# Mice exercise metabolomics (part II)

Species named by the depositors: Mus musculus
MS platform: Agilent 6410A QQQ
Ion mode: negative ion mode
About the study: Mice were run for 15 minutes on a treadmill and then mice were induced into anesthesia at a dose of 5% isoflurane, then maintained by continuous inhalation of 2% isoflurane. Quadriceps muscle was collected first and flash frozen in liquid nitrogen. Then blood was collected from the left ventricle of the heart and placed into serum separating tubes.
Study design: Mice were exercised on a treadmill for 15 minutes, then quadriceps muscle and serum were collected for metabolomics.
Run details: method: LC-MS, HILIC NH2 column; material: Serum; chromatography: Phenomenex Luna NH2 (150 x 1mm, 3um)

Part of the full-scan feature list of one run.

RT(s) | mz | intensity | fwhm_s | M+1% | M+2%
1733 | 465.268 | 1.3e3 | 16 | - | -
1734 | 447.251 | 1.7e3 | 8 | - | -
1734 | 195.046 | 1.4e3 | 10 | - | -
1734 | 491.280 | 1.2e3 | 11 | - | -
1735 | 310.910 | 2.0e3 | 76 | - | -
1735 | 435.245 | 1.4e3 | 6 | - | -
1736 | 259.128 | 1.4e3 | 13 | - | -
1737 | 417.225 | 1.5e3 | 10 | - | -
1737 | 121.037 | 1.4e3 | 60 | - | -
1737 | 495.269 | 1.4e3 | 39 | - | -
1737 | 195.041 | 1.2e3 | 11 | - | -
1738 | 272.892 | 1.3e3 | 23 | - | -
1739 | 215.099 | 1.5e3 | 14 | - | -
1739 | 607.371 | 1.3e3 | 19 | - | -
1739 | 217.111 | 1.3e3 | 44 | - | -
1740 | 277.136 | 1.7e3 | 16 | - | -
1740 | 395.219 | 1.2e3 | 7 | - | -
1741 | 405.217 | 1.5e3 | 14 | - | -
1741 | 334.157 | 1.5e3 | 33 | - | -
1741 | 315.163 | 1.3e3 | 11 | - | -
1742 | 269.254 | 2.3e3 | 88 | - | -
1742 | 489.281 | 1.9e3 | 40 | - | -
1742 | 280.991 | 1.5e3 | 52 | - | -
1742 | 224.928 | 1.4e3 | 60 | - | -
1742 | 145.058 | 1.3e3 | 15 | - | -
1742 | 295.172 | 1.3e3 | 14 | - | -
1742 | 297.151 | 1.2e3 | 17 | - | -
1743 | 271.108 | 1.9e3 | 22 | - | -
1743 | 351.220 | 1.8e3 | 19 | - | -
1743 | 417.232 | 1.7e3 | 11 | - | -
1744 | 317.168 | 1.9e3 | 40 | - | -
1744 | 433.268 | 1.5e3 | 15 | - | -
1744 | 445.240 | 1.3e3 | 10 | - | -
1744 | 349.195 | 1.3e3 | 22 | - | -
1744 | 432.265 | 1.3e3 | 9 | - | -
1745 | 269.251 | 2.0e3 | 5 | - | -
1745 | 389.199 | 1.9e3 | 15 | - | -
1745 | 391.206 | 1.9e3 | 5 | - | -
1745 | 337.210 | 1.8e3 | 39 | - | -
1745 | 185.091 | 1.5e3 | 42 | - | -
1745 | 403.213 | 1.4e3 | 13 | - | -
1745 | 539.283 | 1.4e3 | 34 | - | -
1745 | 289.134 | 1.3e3 | 34 | - | -
1745 | 226.925 | 1.2e3 | 38 | - | -
1746 | 449.255 | 1.7e3 | 17 | - | -
1746 | 259.126 | 1.4e3 | 5 | - | -
1746 | 479.257 | 1.3e3 | 14 | - | -
1746 | 133.006 | 1.3e3 | 30 | - | -
1747 | 387.205 | 1.5e3 | 14 | - | -
1747 | 461.271 | 1.3e3 | 10 | - | -
1747 | 519.279 | 1.2e3 | 7 | - | -
1747 | 263.113 | 1.2e3 | 10 | - | -
1748 | 327.182 | 1.3e3 | 21 | - | -
1749 | 351.225 | 2.1e3 | 15 | - | -
1749 | 325.190 | 2.0e3 | 114 | - | -
1749 | 345.174 | 1.5e3 | 13 | - | -
1749 | 505.275 | 1.4e3 | 28 | - | -
1750 | 375.192 | 1.5e3 | 6 | - | -
1750 | 527.280 | 1.3e3 | 22 | - | -
1750 | 315.156 | 1.3e3 | 11 | - | -
1750 | 535.289 | 1.2e3 | 12 | - | -
1751 | 387.211 | 1.8e3 | 24 | - | -
1751 | 447.252 | 1.7e3 | 19 | - | -
1751 | 435.243 | 1.6e3 | 14 | - | -
1751 | 465.256 | 1.4e3 | 23 | - | -
1752 | 277.141 | 1.6e3 | 21 | - | -
1752 | 433.260 | 1.4e3 | 8 | - | -
1752 | 481.253 | 1.3e3 | 29 | - | -
1754 | 249.039 | 1.8e3 | 20 | - | -
1755 | 251.135 | 2.0e3 | 29 | - | -
1755 | 415.229 | 1.2e3 | 7 | - | -
1756 | 475.284 | 1.4e3 | 9 | - | -
1756 | 393.215 | 1.2e3 | 8 | - | -
1757 | 261.139 | 1.5e3 | 20 | - | -
1757 | 503.268 | 1.3e3 | 10 | - | -
1757 | 272.892 | 1.3e3 | 28 | - | -
1758 | 187.103 | 1.6e3 | 6 | - | -
1758 | 403.212 | 1.6e3 | 31 | - | -
1758 | 197.004 | 1.5e3 | 49 | - | -
1758 | 331.164 | 1.4e3 | 23 | - | -
1758 | 282.260 | 1.2e3 | 118 | - | -
1759 | 334.159 | 1.4e3 | 27 | - | -
1759 | 419.219 | 1.4e3 | 34 | - | -
1759 | 417.222 | 1.3e3 | 12 | - | -
1759 | 217.113 | 1.2e3 | 22 | - | -
1760 | 347.182 | 2.0e3 | 16 | - | -
1760 | 129.063 | 1.9e3 | 59 | - | -
1761 | 477.258 | 1.6e3 | 28 | - | -
1761 | 377.203 | 1.2e3 | 15 | - | -
1762 | 317.166 | 1.8e3 | 9 | - | -
1763 | 447.246 | 2.0e3 | 44 | 45 | -
1763 | 225.089 | 1.5e3 | 11 | - | -
1764 | 351.220 | 2.1e3 | 4 | - | -
1764 | 155.080 | 1.9e3 | 25 | - | -
1764 | 345.169 | 1.8e3 | 18 | - | -
1764 | 289.139 | 1.5e3 | 6 | - | -
1765 | 173.047 | 2.1e3 | 23 | - | -
1765 | 405.217 | 1.5e3 | 13 | - | -
1766 | 435.236 | 1.7e3 | 16 | - | -
1766 | 359.184 | 1.6e3 | 14 | - | -
1767 | 269.254 | 2.4e3 | 39 | - | -
1767 | 155.076 | 2.2e3 | 40 | - | -
1767 | 241.118 | 2.1e3 | 100 | - | -
1767 | 431.235 | 1.9e3 | 126 | - | -
1767 | 337.211 | 1.8e3 | 45 | - | -
1768 | 259.125 | 1.7e3 | 59 | - | -
1768 | 329.168 | 1.6e3 | 13 | - | -
1768 | 311.176 | 1.6e3 | 63 | - | -
1768 | 210.940 | 1.4e3 | 10 | - | -
1768 | 349.192 | 1.2e3 | 27 | - | -
1769 | 213.190 | 1.4e3 | 31 | - | -
1769 | 525.274 | 1.2e3 | 5 | - | -
1770 | 407.208 | 1.9e3 | 56 | - | -
1770 | 187.105 | 1.7e3 | 25 | - | -
1770 | 509.279 | 1.4e3 | 24 | - | -
1771 | 389.197 | 2.2e3 | 16 | - | -
1771 | 141.022 | 1.4e3 | 29 | - | -
1771 | 521.276 | 1.3e3 | 8 | - | -
1772 | 445.249 | 1.3e3 | 5 | - | -
1773 | 258.929 | 1.9e3 | 104 | - | -
1773 | 419.214 | 1.5e3 | 6 | - | -
1773 | 133.004 | 1.3e3 | 45 | - | -
1773 | 295.169 | 1.3e3 | 12 | - | -
1773 | 507.277 | 1.2e3 | 20 | - | -
1773 | 294.185 | 1.2e3 | 10 | - | -
1774 | 289.134 | 1.7e3 | 11 | - | -
1774 | 415.229 | 1.5e3 | 11 | - | -
1774 | 185.162 | 1.4e3 | 82 | - | -
1774 | 416.265 | 1.2e3 | 8 | - | -
1775 | 199.178 | 2.5e3 | 139 | - | -
1775 | 409.213 | 1.8e3 | 31 | - | -
1775 | 359.188 | 1.6e3 | 26 | - | -
1775 | 432.262 | 1.3e3 | 23 | - | -
1775 | 309.185 | 1.2e3 | 8 | - | -
1776 | 271.109 | 1.7e3 | 13 | - | -
1776 | 465.241 | 1.5e3 | 6 | - | -
1776 | 126.912 | 1.4e3 | 49 | - | -
1776 | 211.073 | 1.4e3 | 8 | - | -
1777 | 405.213 | 1.7e3 | 17 | - | -
1777 | 387.209 | 1.6e3 | 24 | - | -
1777 | 331.163 | 1.4e3 | 11 | - | -
1777 | 380.984 | 1.4e3 | 151 | - | -
1777 | 297.150 | 1.3e3 | 7 | - | -
1777 | 381.230 | 1.2e3 | 8 | - | -
1778 | 230.995 | 1.5e3 | 41 | - | -
1778 | 469.248 | 1.4e3 | 11 | - | -
1779 | 487.269 | 1.5e3 | 16 | - | -
1779 | 311.169 | 1.4e3 | 10 | - | -
1780 | 275.115 | 2.1e3 | 10 | - | -
1780 | 461.263 | 1.5e3 | 25 | - | -
1780 | 479.260 | 1.4e3 | 33 | - | -
1780 | 451.244 | 1.2e3 | 42 | - | -
1781 | 337.207 | 1.5e3 | 13 | - | -
1781 | 493.264 | 1.4e3 | 11 | - | -
1781 | 357.191 | 1.3e3 | 20 | - | -
1781 | 430.980 | 1.3e3 | 56 | - | -
1782 | 401.218 | 1.6e3 | 7 | - | -
1783 | 329.172 | 1.5e3 | 6 | - | -
1783 | 315.157 | 1.4e3 | 9 | - | -
1783 | 363.187 | 1.2e3 | 8 | - | -
1784 | 351.223 | 1.8e3 | 17 | - | -
1784 | 259.130 | 1.3e3 | 13 | - | -
1785 | 431.239 | 1.7e3 | 10 | - | -
1785 | 463.249 | 1.7e3 | 18 | - | -
1785 | 521.277 | 1.4e3 | 44 | - | -
1785 | 295.169 | 1.3e3 | 16 | - | -
1785 | 210.938 | 1.2e3 | 16 | - | -
1786 | 339.198 | 1.7e3 | 23 | - | -
1786 | 277.136 | 1.4e3 | 10 | - | -
1786 | 367.365 | 1.3e3 | 163 | - | -
1787 | 273.138 | 1.5e3 | 18 | - | -
1787 | 127.047 | 1.4e3 | 100 | - | -
1788 | 275.118 | 2.3e3 | 7 | - | -
1788 | 377.199 | 1.6e3 | 34 | - | -
1788 | 187.107 | 1.5e3 | 15 | - | -
1788 | 243.130 | 1.4e3 | 9 | - | -
1788 | 416.269 | 1.2e3 | 20 | - | -
1789 | 211.075 | 1.8e3 | 4 | - | -
1789 | 129.064 | 1.6e3 | 5 | - | -
1789 | 435.233 | 1.6e3 | 8 | - | -
1789 | 299.171 | 1.3e3 | 6 | - | -
1789 | 491.277 | 1.3e3 | 32 | - | -
1790 | 269.255 | 2.1e3 | 7 | - | -
1790 | 407.211 | 1.7e3 | 5 | - | -
1790 | 449.248 | 1.6e3 | 7 | - | -
1791 | 271.109 | 2.1e3 | 7 | - | -
1791 | 489.274 | 1.5e3 | 7 | - | -
1791 | 419.024 | 1.5e3 | 6 | - | -
1791 | 481.244 | 1.5e3 | 34 | - | -
1792 | 361.192 | 1.6e3 | 18 | - | -
1792 | 330.996 | 1.5e3 | 31 | - | -
1792 | 205.062 | 1.4e3 | 21 | - | -
1792 | 197.006 | 1.4e3 | 19 | - | -
1792 | 143.079 | 1.3e3 | 151 | - | -
1793 | 493.258 | 1.6e3 | 20 | - | -
1793 | 509.280 | 1.5e3 | 9 | - | -
1793 | 286.111 | 1.4e3 | 50 | - | -
1793 | 280.991 | 1.3e3 | 46 | - | -
1794 | 477.255 | 1.5e3 | 14 | - | -
1794 | 180.999 | 1.4e3 | 19 | - | -
1794 | 329.167 | 1.4e3 | 11 | - | -
1794 | 261.135 | 1.3e3 | 16 | - | -
1794 | 519.273 | 1.2e3 | 36 | - | -
1795 | 199.177 | 2.4e3 | 20 | - | -
1795 | 315.160 | 1.6e3 | 8 | - | -
1795 | 461.255 | 1.5e3 | 8 | - | -
1795 | 131.002 | 1.2e3 | 96 | - | -
1795 | 168.972 | 1.2e3 | 29 | - | -
1796 | 347.180 | 2.1e3 | 63 | - | -
1796 | 215.103 | 1.6e3 | 24 | - | -
1796 | 289.133 | 1.6e3 | 6 | - | -
1796 | 419.223 | 1.4e3 | 17 | - | -
1796 | 387.199 | 1.4e3 | 13 | - | -
1796 | 171.107 | 1.3e3 | 4 | - | -
1796 | 467.246 | 1.3e3 | 27 | - | -
1797 | 333.167 | 2.4e3 | 105 | - | -
1797 | 185.091 | 2.0e3 | 48 | - | -
1797 | 489.279 | 1.5e3 | 11 | - | -
1798 | 215.098 | 1.9e3 | 9 | - | -
1798 | 329.170 | 1.8e3 | 34 | - | -
1798 | 224.926 | 1.6e3 | 61 | - | -
1798 | 211.072 | 1.3e3 | 12 | - | -
1798 | 507.285 | 1.3e3 | 10 | - | -
1798 | 479.261 | 1.2e3 | 10 | - | -
1798 | 467.257 | 1.2e3 | 19 | - | -
1799 | 121.035 | 1.8e3 | 68 | - | -
1799 | 213.192 | 1.6e3 | 20 | - | -
1799 | 277.139 | 1.5e3 | 16 | - | -
1799 | 141.022 | 1.5e3 | 37 | - | -
1799 | 806.992 | 1.5e3 | 85 | - | -
1799 | 295.167 | 1.4e3 | 17 | - | -
1799 | 343.185 | 1.4e3 | 14 | - | -
1799 | 299.167 | 1.2e3 | 18 | - | -
1799 | 415.224 | 1.2e3 | 10 | - | -
1799 | 968.003 | 1.2e3 | 92 | - | -
1799 | 705.996 | 1.2e3 | 79 | - | -
1800 | 317.169 | 2.0e3 | 33 | - | -
1800 | 359.185 | 1.5e3 | 13 | - | -
1801 | 431.232 | 2.0e3 | 30 | - | -
1801 | 403.208 | 1.8e3 | 32 | - | -
1801 | 377.203 | 1.3e3 | 17 | - | -
1802 | 419.215 | 1.8e3 | 23 | - | -
1802 | 187.105 | 1.5e3 | 16 | - | -
1802 | 185.161 | 1.5e3 | 45 | - | -
1802 | 505.271 | 1.5e3 | 18 | - | -
1802 | 259.128 | 1.4e3 | 13 | - | -
1802 | 226.924 | 1.3e3 | 62 | - | -
1803 | 129.062 | 2.0e3 | 19 | - | -
1803 | 197.001 | 1.2e3 | 15 | - | -
1803 | 429.222 | 1.2e3 | 10 | - | -
1804 | 155.079 | 2.0e3 | 5 | - | -
1805 | 375.195 | 1.8e3 | 83 | - | -
1805 | 409.216 | 1.5e3 | 30 | - | -
1805 | 494.976 | 1.3e3 | 197 | - | -
1805 | 477.265 | 1.3e3 | 7 | - | -
1806 | 251.138 | 2.1e3 | 10 | - | -
1806 | 271.112 | 2.1e3 | 13 | - | -
1806 | 435.232 | 1.8e3 | 17 | - | -
1808 | 421.223 | 1.9e3 | 96 | - | -
1808 | 271.107 | 1.9e3 | 9 | - | -
1808 | 169.093 | 1.4e3 | 22 | - | -
1809 | 215.102 | 1.9e3 | 10 | - | -
1809 | 279.167 | 1.7e3 | 36 | - | -
1809 | 273.133 | 1.5e3 | 8 | - | -
1809 | 233.933 | 1.3e3 | 11 | - | -
1810 | 351.224 | 1.8e3 | 17 | 36 | -
1810 | 87.016 | 1.3e3 | 77 | - | -
1810 | 243.130 | 1.2e3 | 24 | - | -
1811 | 307.199 | 2.2e3 | 6 | - | -
1811 | 310.910 | 1.6e3 | 38 | - | -
1811 | 331.162 | 1.4e3 | 9 | - | -
1811 | 527.285 | 1.2e3 | 17 | - | -
1812 | 405.216 | 1.9e3 | 31 | - | -
1812 | 311.170 | 1.5e3 | 19 | - | -
1812 | 477.248 | 1.4e3 | 6 | - | -
1812 | 234.929 | 1.3e3 | 5 | - | -
1812 | 483.253 | 1.2e3 | 13 | - | -
1813 | 433.250 | 1.3e3 | 18 | - | -
1814 | 481.251 | 1.3e3 | 15 | - | -
1814 | 334.159 | 1.2e3 | 43 | - | -
1814 | 503.269 | 1.2e3 | 25 | - | -
1815 | 333.169 | 2.1e3 | 21 | - | -
1815 | 241.123 | 2.0e3 | 5 | - | -
1815 | 128.045 | 1.5e3 | 4 | - | -
1815 | 143.082 | 1.3e3 | 5 | - | -
1816 | 345.173 | 1.9e3 | 7 | - | -
1816 | 409.215 | 1.5e3 | 12 | - | -
1816 | 381.233 | 1.4e3 | 11 | - | -
1816 | 210.942 | 1.3e3 | 4 | - | -
1817 | 115.087 | 2.2e3 | 5 | - | -
1818 | 375.198 | 1.9e3 | 9 | - | -
1818 | 447.246 | 1.8e3 | 9 | - | -
1818 | 185.095 | 1.8e3 | 9 | - | -
1818 | 289.137 | 1.8e3 | 13 | - | -
1818 | 435.241 | 1.7e3 | 7 | - | -
1818 | 419.217 | 1.6e3 | 5 | - | -
1818 | 226.927 | 1.5e3 | 7 | - | -
1818 | 318.164 | 1.3e3 | 7 | - | -
1818 | 134.984 | 1.2e3 | 5 | - | -
1818 | 131.004 | 1.2e3 | 5 | - | -
1819 | 155.082 | 2.0e3 | 12 | - | -
1819 | 477.264 | 1.7e3 | 12 | - | -
1819 | 230.997 | 1.6e3 | 8 | - | -
1819 | 315.157 | 1.5e3 | 18 | - | -
1819 | 225.101 | 1.5e3 | 11 | - | -
1820 | 463.244 | 1.6e3 | 13 | - | -
1820 | 295.172 | 1.4e3 | 8 | - | -
1820 | 539.284 | 1.3e3 | 29 | - | -
1821 | 489.278 | 1.4e3 | 7 | - | -
1821 | 491.273 | 1.3e3 | 71 | - | -
1821 | 286.112 | 1.2e3 | 6 | - | -
1822 | 292.903 | 2.4e3 | 10 | - | -
1822 | 113.068 | 2.3e3 | 19 | - | -
1822 | 517.280 | 1.2e3 | 34 | - | -
1823 | 341.127 | 2.3e3 | 32 | - | -
1824 | 345.167 | 2.0e3 | 15 | - | -
1824 | 185.162 | 1.3e3 | 5 | - | -
1824 | 213.193 | 1.2e3 | 8 | - | -
1825 | 110.984 | 1.6e3 | 215 | - | -
1825 | 339.200 | 1.4e3 | 15 | - | -
1826 | 286.919 | 2.2e3 | 18 | - | -
1826 | 259.130 | 1.8e3 | 8 | - | -
1826 | 505.272 | 1.5e3 | 61 | - | -
1826 | 363.190 | 1.3e3 | 18 | - | -
1827 | 275.118 | 2.1e3 | 8 | - | -
1828 | 208.941 | 2.4e3 | 9 | - | -
1828 | 156.955 | 2.2e3 | 61 | - | -
1828 | 409.209 | 1.7e3 | 13 | - | -
1828 | 475.269 | 1.5e3 | 5 | - | -
1828 | 98.959 | 1.2e3 | 147 | - | -
1829 | 311.174 | 1.5e3 | 11 | - | -
1829 | 243.125 | 1.4e3 | 8 | - | -
1829 | 279.171 | 1.3e3 | 11 | - | -
1829 | 451.238 | 1.3e3 | 17 | - | -
1829 | 233.932 | 1.3e3 | 39 | - | -
1830 | 174.069 | 2.0e3 | 26 | - | -
1830 | 331.156 | 1.8e3 | 7 | - | -
1830 | 210.935 | 1.3e3 | 20 | - | -
1831 | 155.077 | 1.9e3 | 4 | - | -
1831 | 259.127 | 1.9e3 | 14 | - | -
1831 | 251.134 | 1.7e3 | 9 | - | -
1831 | 387.201 | 1.7e3 | 19 | - | -
1831 | 507.277 | 1.3e3 | 19 | - | -
1831 | 286.111 | 1.3e3 | 12 | - | -
1832 | 208.943 | 2.2e3 | 18 | - | -
1832 | 373.199 | 2.1e3 | 7 | - | -
1832 | 375.196 | 1.7e3 | 4 | - | -
1832 | 318.160 | 1.4e3 | 34 | - | -
1833 | 417.226 | 1.6e3 | 10 | - | -
1833 | 481.245 | 1.3e3 | 7 | - | -
1834 | 224.926 | 1.6e3 | 17 | - | -
1834 | 141.022 | 1.3e3 | 29 | - | -
1834 | 330.991 | 1.3e3 | 6 | - | -
1834 | 459.256 | 1.2e3 | 20 | - | -
1835 | 415.221 | 1.2e3 | 17 | - | -
1835 | 297.150 | 1.2e3 | 11 | - | -
1836 | 391.208 | 2.3e3 | 55 | - | -
1836 | 461.252 | 1.7e3 | 19 | - | -
1836 | 489.280 | 1.6e3 | 7 | - | -
1837 | 361.197 | 1.7e3 | 13 | - | -
1837 | 433.234 | 1.6e3 | 7 | - | -
1837 | 495.267 | 1.4e3 | 16 | - | -
1837 | 393.212 | 1.3e3 | 9 | - | -
1837 | 427.221 | 1.3e3 | 18 | - | -
1838 | 173.085 | 1.8e3 | 65 | - | -
1838 | 185.161 | 1.5e3 | 15 | - | -
1838 | 337.204 | 1.5e3 | 8 | - | -
1838 | 543.278 | 1.2e3 | 16 | - | -
1839 | 363.197 | 1.3e3 | 15 | - | -
1840 | 253.026 | 2.2e3 | 5 | - | -
1840 | 359.185 | 1.6e3 | 11 | - | -
1840 | 277.140 | 1.4e3 | 19 | - | -
1840 | 525.275 | 1.2e3 | 27 | - | -
1841 | 271.106 | 2.1e3 | 6 | - | -
1841 | 317.165 | 2.0e3 | 29 | - | -
1841 | 375.195 | 1.9e3 | 4 | - | -
1841 | 173.048 | 1.9e3 | 15 | - | -
1841 | 523.283 | 1.7e3 | 84 | - | -
1841 | 453.231 | 1.4e3 | 6 | - | -
1841 | 266.159 | 1.2e3 | 40 | - | -
1842 | 407.207 | 2.0e3 | 73 | - | -
1842 | 187.105 | 1.8e3 | 24 | - | -
1842 | 489.271 | 1.4e3 | 16 | - | -
1842 | 311.170 | 1.3e3 | 9 | - | -
1842 | 343.183 | 1.2e3 | 6 | - | -
1843 | 463.243 | 1.8e3 | 28 | - | -
1843 | 273.135 | 1.7e3 | 26 | - | -
1843 | 197.005 | 1.4e3 | 32 | - | -
1843 | 128.042 | 1.4e3 | 25 | - | -
1844 | 477.254 | 1.7e3 | 16 | - | -
1845 | 209.077 | 2.2e3 | 28 | - | -
1845 | 337.208 | 1.6e3 | 93 | - | -
1845 | 547.296 | 1.2e3 | 38 | - | -
1846 | 345.169 | 2.1e3 | 22 | - | -
1846 | 461.261 | 1.4e3 | 12 | - | -
1846 | 483.259 | 1.3e3 | 24 | - | -
1846 | 415.238 | 1.2e3 | 7 | - | -
1846 | 297.144 | 1.2e3 | 9 | - | -
1847 | 431.238 | 1.7e3 | 7 | - | -
1847 | 467.250 | 1.3e3 | 21 | - | -
